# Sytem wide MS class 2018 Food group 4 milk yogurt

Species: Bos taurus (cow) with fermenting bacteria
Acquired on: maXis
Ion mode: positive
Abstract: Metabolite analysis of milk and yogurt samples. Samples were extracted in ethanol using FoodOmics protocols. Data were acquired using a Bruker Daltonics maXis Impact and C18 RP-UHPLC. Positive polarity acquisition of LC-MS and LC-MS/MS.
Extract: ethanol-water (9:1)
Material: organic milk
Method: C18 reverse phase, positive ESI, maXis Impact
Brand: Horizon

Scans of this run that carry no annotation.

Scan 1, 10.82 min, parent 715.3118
**dominant** 547.397
**major** 173.988, 548.401
**minor** 87.977, 215.999, 243.157, 265.140, 437.364, 521.381, 549.412, 713.494
**trace** 293.178

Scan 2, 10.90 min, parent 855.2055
**dominant** 855.207
**trace** 355.077, 356.078, 372.103, 547.403, 573.409

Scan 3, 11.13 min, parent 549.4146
**dominant** 549.412
**minor** 173.989, 327.250, 355.283, 383.313, 406.305, 411.347, 547.359

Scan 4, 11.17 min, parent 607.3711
**dominant** 549.411
**major** 80.948, 550.414
**minor** 300.227

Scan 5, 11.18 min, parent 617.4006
**dominant** 549.412
**major** 477.986, 540.006, 550.418
**minor** 299.219, 331.961, 383.311, 393.970, 411.346, 413.971, 433.324, 455.987, 475.991, 551.425, 558.012, 615.576

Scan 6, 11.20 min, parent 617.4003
**dominant** 549.411
**major** 550.417
**minor** 411.346, 439.378, 455.989, 540.005, 551.421, 558.017
**trace** 90.976, 271.191, 293.174, 299.223, 327.262, 377.263, 412.351, 440.388, 461.373, 475.991, 615.588

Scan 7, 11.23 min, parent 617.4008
**dominant** 549.412
**major** 550.414
**minor** 321.206, 355.283, 439.382, 440.387, 461.362, 477.989, 540.007, 551.417
**trace** 271.187, 293.172, 299.221, 331.958, 353.951, 377.266, 393.973, 413.970, 455.986, 475.992, 558.016, 615.589

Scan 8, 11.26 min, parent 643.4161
**dominant** 575.429, 576.431
**minor** 271.192, 293.171, 465.393, 466.398, 487.386, 577.442
**trace** 409.329, 437.363

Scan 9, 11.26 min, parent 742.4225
**dominant** 575.429
**major** 576.431
**minor** 173.989, 215.999, 271.190, 293.172, 465.394, 487.374, 577.428
**trace** 87.978, 90.980, 431.316, 549.413, 550.411, 673.494

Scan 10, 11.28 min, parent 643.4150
**dominant** 575.429
**major** 576.432
**minor** 90.977, 293.175, 465.388, 488.376, 577.440
**trace** 487.385

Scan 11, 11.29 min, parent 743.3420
**dominant** 575.429
**major** 576.433
**minor** 80.948, 173.992, 215.999, 236.237, 271.191, 465.395, 487.373, 577.436, 675.514
**trace** 216.920, 293.169, 466.398, 549.415, 550.423, 601.436, 676.516

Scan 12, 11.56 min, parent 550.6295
**dominant** 550.629
**minor** 278.289

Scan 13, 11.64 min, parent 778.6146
**dominant** 778.615
**major** 158.965
**minor** 90.977, 226.951, 578.455
**trace** 577.448, 639.508

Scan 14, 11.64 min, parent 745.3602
**dominant** 577.443
**major** 578.443, 677.539
**minor** 173.992, 216.002, 327.255, 355.286, 439.381, 461.367, 675.519, 676.511
**trace** 349.239, 678.546

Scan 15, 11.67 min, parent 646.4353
**dominant** 577.444
**major** 578.446
**minor** 327.251, 439.381, 461.360, 579.451
**trace** 155.144, 299.223, 349.240, 350.242, 383.318, 405.300, 440.389

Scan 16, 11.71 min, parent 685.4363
**dominant** 685.436

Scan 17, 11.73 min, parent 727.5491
**dominant** 685.436
**major** 686.439
**minor** 687.442, 727.549
**trace** 577.444

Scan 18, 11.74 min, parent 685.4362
**dominant** 685.436

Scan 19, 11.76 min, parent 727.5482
**dominant** 685.437
**major** 686.440, 727.548
**minor** 577.446, 687.442

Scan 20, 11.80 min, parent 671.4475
**dominant** 603.460
**major** 604.464
**minor** 293.207, 299.224, 493.426, 605.464
**trace** 152.966, 321.207, 375.244, 383.317, 409.330, 431.312, 494.432, 515.410, 587.461

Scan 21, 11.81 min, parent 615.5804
**dominant** 615.580

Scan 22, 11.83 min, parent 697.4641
**dominant** 629.474
**major** 630.478
**minor** 293.207, 319.225, 327.262, 407.316, 445.300, 520.443, 563.461, 613.479, 631.483

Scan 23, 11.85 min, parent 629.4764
**dominant** 629.475
**major** 327.251, 563.462
**minor** 135.003, 183.177, 195.971, 328.255, 349.235, 368.958, 407.315, 429.292, 519.443, 520.449, 541.429, 542.432, 564.469

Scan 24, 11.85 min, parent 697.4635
**dominant** 629.474
**major** 630.483
**minor** 135.002, 195.968, 293.211, 311.296, 317.879, 319.224, 327.255, 613.478, 631.487

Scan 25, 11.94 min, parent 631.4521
**dominant** 563.465
**major** 564.471, 629.473
**minor** 90.976, 285.243, 560.516, 565.471, 629.553
**trace** 313.274, 519.440

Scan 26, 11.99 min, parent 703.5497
**dominant** 703.548
**major** 701.533
**minor** 293.211, 321.242, 384.321, 475.331, 531.403, 587.466

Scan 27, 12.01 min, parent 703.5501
**dominant** 703.550
**major** 321.242, 701.539
**minor** 135.003, 293.208, 383.310, 475.335, 587.466
**trace** 295.897, 317.872, 411.354, 588.453, 589.483

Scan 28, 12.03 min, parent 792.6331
**dominant** 792.629
**major** 158.966
**minor** 226.952, 559.517, 655.515

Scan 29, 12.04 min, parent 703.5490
**dominant** 703.550
**minor** 135.002, 293.212, 321.237, 447.307, 587.469, 701.536
**trace** 383.318, 412.349, 476.345, 477.352, 588.460, 615.507, 616.500

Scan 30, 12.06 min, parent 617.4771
**dominant** 615.580
**major** 540.006, 615.495, 617.471
**minor** 331.950, 455.987, 558.020, 559.510

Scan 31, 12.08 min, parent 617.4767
**dominant** 615.579, 617.471
**major** 152.963, 540.006, 615.495
**minor** 135.003, 295.889, 313.236, 508.452

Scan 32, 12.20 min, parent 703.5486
**dominant** 703.548
**major** 321.241
**minor** 293.209, 322.244, 323.257, 383.315, 447.307, 615.488
**trace** 97.101, 173.987, 239.238, 265.177, 294.212, 295.895, 384.318, 411.341, 419.275, 449.325, 589.471, 616.507, 617.513, 701.541

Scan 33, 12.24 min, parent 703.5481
**dominant** 703.547
**minor** 321.240, 383.318, 447.314, 615.498
**trace** 293.209, 295.900, 322.243, 323.258, 419.274, 448.314, 449.325, 595.529, 616.501, 632.496

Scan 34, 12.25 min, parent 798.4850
**dominant** 173.989, 215.998
**major** 605.475, 729.563, 731.585
**minor** 87.979, 90.976, 216.923, 217.003, 606.471, 631.495, 632.493, 730.557, 732.575

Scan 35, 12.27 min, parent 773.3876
**dominant** 605.476, 606.480
**minor** 173.988, 216.000, 411.344, 467.415, 605.555, 607.482, 703.545, 704.551, 705.563, 706.567, 771.558

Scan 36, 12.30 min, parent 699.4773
**dominant** 631.491, 632.496
**minor** 293.209, 321.247, 327.251, 349.232, 465.401, 493.424, 515.408, 633.497
**trace** 90.978, 459.344, 615.496

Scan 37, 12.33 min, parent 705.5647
**dominant** 703.551, 705.562
**minor** 293.209, 321.251, 419.279
**trace** 323.256, 383.322

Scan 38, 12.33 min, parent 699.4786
**dominant** 631.492, 632.495
**minor** 327.252, 349.237, 493.430, 515.406, 633.500
**trace** 155.143, 293.207, 350.241, 411.348, 437.367, 459.347, 494.432, 632.404, 634.501

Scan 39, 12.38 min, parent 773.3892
**dominant** 605.476
**major** 606.479
**minor** 355.289, 383.319, 495.436, 607.477

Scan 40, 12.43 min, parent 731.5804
**dominant** 729.566, 731.579
**major** 319.227
**minor** 321.237, 447.295, 475.338, 605.476, 641.509

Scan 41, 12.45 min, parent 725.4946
**dominant** 657.509, 658.508
**minor** 319.224, 547.480, 569.449, 591.496, 659.516, 685.432, 686.433
**trace** 353.264

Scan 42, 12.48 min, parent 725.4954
**dominant** 657.507
**major** 658.508
**minor** 355.290, 591.493, 592.495, 659.516, 685.439
**trace** 354.270, 429.303, 547.475, 548.473, 569.449, 570.462, 657.427, 686.449

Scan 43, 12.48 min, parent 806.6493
**dominant** 657.507, 806.646
**major** 658.506
**minor** 173.990

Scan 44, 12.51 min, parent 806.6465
**dominant** 806.647
**major** 657.511
**minor** 173.990, 215.998, 658.510
**trace** 803.636

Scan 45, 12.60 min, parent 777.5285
**dominant** 709.539
**major** 643.530, 710.543
**minor** 631.494, 711.546, 775.611

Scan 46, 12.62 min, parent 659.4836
**dominant** 591.498
**major** 592.503, 593.504, 657.512
**minor** 313.274

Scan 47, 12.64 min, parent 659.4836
**dominant** 591.497
**major** 592.500, 657.505
**minor** 593.502
**trace** 90.977

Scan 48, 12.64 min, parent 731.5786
**dominant** 731.579
**major** 729.569
**minor** 293.211, 321.241, 411.346, 503.367, 531.407, 559.436, 587.459, 592.499, 593.498
**trace** 475.333, 591.503

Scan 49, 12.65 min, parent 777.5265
**dominant** 709.536
**major** 710.546
**minor** 405.303, 621.487, 643.531, 711.553, 775.604

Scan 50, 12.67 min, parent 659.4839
**dominant** 591.496
**major** 592.499
**minor** 593.504, 657.505
**trace** 90.978, 313.272

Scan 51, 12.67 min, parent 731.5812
**dominant** 731.580
**minor** 321.241, 411.343, 475.344, 592.503, 729.566
**trace** 135.003, 293.210, 322.247, 476.345, 503.367, 587.464, 593.510, 597.478, 615.499, 616.502

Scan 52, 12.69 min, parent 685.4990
**dominant** 617.510, 618.514
**major** 619.492, 683.524
**minor** 90.977, 595.458, 620.508
**trace** 313.276, 405.299

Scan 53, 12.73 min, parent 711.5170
**dominant** 643.525, 644.532, 709.538
**major** 645.509
**minor** 431.314, 646.514

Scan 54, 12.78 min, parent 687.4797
**dominant** 619.492
**major** 617.515, 620.500
**minor** 355.286, 509.454, 510.462, 531.444, 618.522, 621.499, 685.438
**trace** 369.301

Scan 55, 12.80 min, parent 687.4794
**dominant** 619.493
**major** 617.513, 620.494, 685.434
**minor** 355.288, 377.272, 509.456, 531.440, 618.514, 621.493, 684.530

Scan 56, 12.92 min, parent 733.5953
**dominant** 731.581, 733.593
**major** 321.241
**minor** 323.259, 383.311, 411.348, 457.327, 475.335, 615.485, 643.534
**trace** 99.078, 322.246, 589.485, 644.523, 730.550

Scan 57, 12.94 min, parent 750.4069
**dominant** 709.382
**major** 710.382, 711.380, 712.386
**minor** 220.954

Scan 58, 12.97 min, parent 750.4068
**dominant** 709.380, 711.381
**major** 710.384, 712.389
**trace** 215.995, 295.894, 713.379, 747.575

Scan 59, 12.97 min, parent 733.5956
**dominant** 731.577, 733.596
**minor** 321.244, 322.253, 411.348, 433.330, 606.527

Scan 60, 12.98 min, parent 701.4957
**dominant** 633.507
**major** 631.531, 634.508
**minor** 439.380, 489.396, 545.445, 635.517, 698.534
